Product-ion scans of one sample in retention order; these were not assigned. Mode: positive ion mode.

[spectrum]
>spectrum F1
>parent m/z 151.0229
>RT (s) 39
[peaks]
(128.020,19)
(112.006,4)
(111.009,5)
(110.008,48)
(105.005,5)
(96.987,10)
(86.993,15)
(82.013,16)
(70.978,10)
(69.984,11)
(68.981,100)
(66.018,25)

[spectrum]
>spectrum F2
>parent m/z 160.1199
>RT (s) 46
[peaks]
(102.079,5)
(101.061,68)
(83.049,100)
(60.080,37)
(59.049,15)
(58.065,6)

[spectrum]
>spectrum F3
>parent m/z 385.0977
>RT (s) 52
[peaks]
(206.072,4)
(205.069,100)
(203.052,7)

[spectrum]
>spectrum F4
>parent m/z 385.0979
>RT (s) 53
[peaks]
(205.070,100)
(204.052,12)
(203.049,27)
(146.057,11)
(127.037,10)
(115.035,12)
(85.031,22)
(81.031,8)
(69.031,9)

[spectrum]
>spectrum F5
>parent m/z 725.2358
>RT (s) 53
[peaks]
(365.111,7)
(345.127,6)
(327.105,5)
(309.099,6)
(268.087,5)
(267.082,15)
(201.076,10)
(184.070,10)
(183.066,100)
(166.060,9)
(165.054,64)
(163.059,5)
(147.043,6)
(145.049,5)
(123.046,8)

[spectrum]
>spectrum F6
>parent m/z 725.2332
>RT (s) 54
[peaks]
(365.128,4)
(347.113,5)
(345.112,6)
(309.099,4)
(267.080,4)
(201.075,10)
(184.068,9)
(183.064,100)
(167.064,5)
(166.055,11)
(165.053,59)
(147.045,10)
(123.048,7)
(119.048,6)

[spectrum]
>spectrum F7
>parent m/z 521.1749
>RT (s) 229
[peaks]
(339.110,14)
(321.102,4)
(178.059,16)
(177.056,100)
(145.029,5)

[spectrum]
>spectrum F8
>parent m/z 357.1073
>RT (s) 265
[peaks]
(178.058,14)
(177.057,100)
(145.028,19)

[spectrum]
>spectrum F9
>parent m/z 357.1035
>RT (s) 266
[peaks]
(178.057,12)
(177.053,100)
(145.028,23)

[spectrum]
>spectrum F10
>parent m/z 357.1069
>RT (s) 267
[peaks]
(178.058,12)
(177.055,100)
(145.029,21)

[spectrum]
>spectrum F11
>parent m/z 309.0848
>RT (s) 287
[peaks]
(165.061,8)
(163.037,7)
(148.050,10)
(147.044,100)
(127.039,12)
(119.049,7)
(109.032,9)
(99.041,5)
(85.029,26)
(83.084,5)
(81.034,10)
(69.034,7)
(62.036,5)

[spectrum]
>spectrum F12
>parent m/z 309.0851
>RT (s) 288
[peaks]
(165.076,6)
(148.051,10)
(147.043,100)
(127.037,7)
(119.048,16)
(99.044,4)
(97.029,13)
(85.029,35)
(83.081,5)
(81.035,6)

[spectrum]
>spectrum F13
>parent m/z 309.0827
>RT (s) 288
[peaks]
(163.046,7)
(148.048,13)
(147.044,100)
(127.040,7)
(119.053,17)
(109.029,5)
(99.040,6)
(85.028,27)
(81.031,15)
(71.046,5)
(69.034,8)

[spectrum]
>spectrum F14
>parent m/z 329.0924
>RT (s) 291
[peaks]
(163.042,26)
(149.056,6)
(147.046,20)
(135.043,31)
(132.050,14)
(131.049,100)
(121.098,6)
(107.048,16)
(103.053,22)
(79.052,5)

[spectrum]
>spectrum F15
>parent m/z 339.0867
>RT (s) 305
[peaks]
(178.062,14)
(177.053,100)
(146.029,7)
(145.027,20)
(109.031,10)
(89.048,4)
(81.034,6)
(69.034,4)

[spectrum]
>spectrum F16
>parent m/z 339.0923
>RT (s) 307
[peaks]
(279.076,5)
(199.107,5)
(178.059,17)
(177.055,100)
(146.035,6)
(145.030,36)
(117.034,5)
(109.027,5)
(85.030,10)
(81.034,19)
(69.034,5)

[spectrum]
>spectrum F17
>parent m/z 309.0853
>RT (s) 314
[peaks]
(291.130,5)
(148.042,7)
(147.045,100)
(119.044,10)
(109.030,9)
(91.089,6)
(91.053,9)
(89.041,5)
(85.027,16)
(81.034,20)
(69.032,6)

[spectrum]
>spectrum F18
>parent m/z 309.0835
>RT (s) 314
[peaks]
(262.132,5)
(165.067,6)
(148.045,13)
(147.044,100)
(121.126,5)
(119.047,15)
(99.043,8)
(97.035,11)
(93.077,5)
(91.051,7)
(85.029,9)
(81.036,5)
(69.033,10)
(63.040,7)

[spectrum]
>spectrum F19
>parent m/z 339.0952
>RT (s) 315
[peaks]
(178.058,14)
(177.055,100)
(145.029,19)
(117.035,6)
(81.035,9)

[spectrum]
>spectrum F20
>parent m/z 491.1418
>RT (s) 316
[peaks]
(340.108,5)
(321.106,5)
(291.091,7)
(183.063,8)
(178.092,8)
(178.059,12)
(177.055,100)
(165.057,7)
(163.038,14)
(147.045,40)
(145.030,7)
(131.046,8)
(99.045,10)

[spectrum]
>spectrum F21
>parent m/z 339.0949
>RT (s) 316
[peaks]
(178.058,12)
(177.055,100)
(145.028,35)
(127.040,4)
(109.028,4)
(81.034,8)

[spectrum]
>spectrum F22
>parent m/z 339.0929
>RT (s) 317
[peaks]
(178.057,11)
(177.054,100)
(145.029,34)
(117.031,7)
(109.033,7)
(85.030,7)
(81.032,11)
(69.032,6)

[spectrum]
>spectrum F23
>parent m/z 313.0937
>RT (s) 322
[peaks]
(151.039,7)
(147.041,6)
(132.055,10)
(131.049,100)
(119.044,5)
(103.057,19)
(93.068,6)
(91.054,6)

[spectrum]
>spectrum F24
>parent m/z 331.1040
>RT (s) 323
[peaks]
(132.054,10)
(131.048,100)
(121.027,5)
(103.055,17)
(97.029,5)

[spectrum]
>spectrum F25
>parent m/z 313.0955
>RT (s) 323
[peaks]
(166.098,5)
(165.057,5)
(145.032,5)
(132.052,12)
(131.050,100)
(103.055,22)
(93.069,6)
(91.052,7)
(85.022,5)

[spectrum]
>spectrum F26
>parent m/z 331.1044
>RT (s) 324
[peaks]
(183.063,7)
(165.052,6)
(147.043,4)
(132.056,10)
(131.050,100)
(119.045,6)
(103.053,23)
(97.026,6)
(95.057,4)
(77.037,4)
(71.010,7)

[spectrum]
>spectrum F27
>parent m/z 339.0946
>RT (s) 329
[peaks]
(178.060,12)
(177.054,100)
(146.034,4)
(145.029,31)
(127.036,5)
(117.030,8)
(109.028,6)
(85.027,4)
(81.033,10)
(69.034,6)

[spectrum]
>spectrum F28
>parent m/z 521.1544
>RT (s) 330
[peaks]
(475.161,8)
(341.145,7)
(339.107,16)
(322.001,6)
(321.098,6)
(195.064,8)
(178.061,14)
(177.055,100)
(167.078,5)
(165.095,5)
(165.051,8)
(147.039,9)
(145.026,6)

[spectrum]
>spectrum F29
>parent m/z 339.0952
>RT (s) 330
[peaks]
(321.107,5)
(178.063,8)
(177.054,100)
(145.028,44)
(117.055,6)
(109.027,5)
(85.029,6)
(81.033,12)
(69.032,10)

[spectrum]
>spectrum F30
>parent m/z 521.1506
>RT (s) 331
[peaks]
(340.104,5)
(339.108,13)
(321.100,7)
(309.132,7)
(295.101,6)
(195.067,11)
(183.065,5)
(178.057,16)
(177.054,100)
(165.049,6)
(145.024,7)
(110.033,5)
(97.045,5)

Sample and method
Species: Eremophila oppositifolia
Instrument: micrOTOF-Q II
Phylogenetic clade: h
Setting: eremean
Material: leaf extract
Study: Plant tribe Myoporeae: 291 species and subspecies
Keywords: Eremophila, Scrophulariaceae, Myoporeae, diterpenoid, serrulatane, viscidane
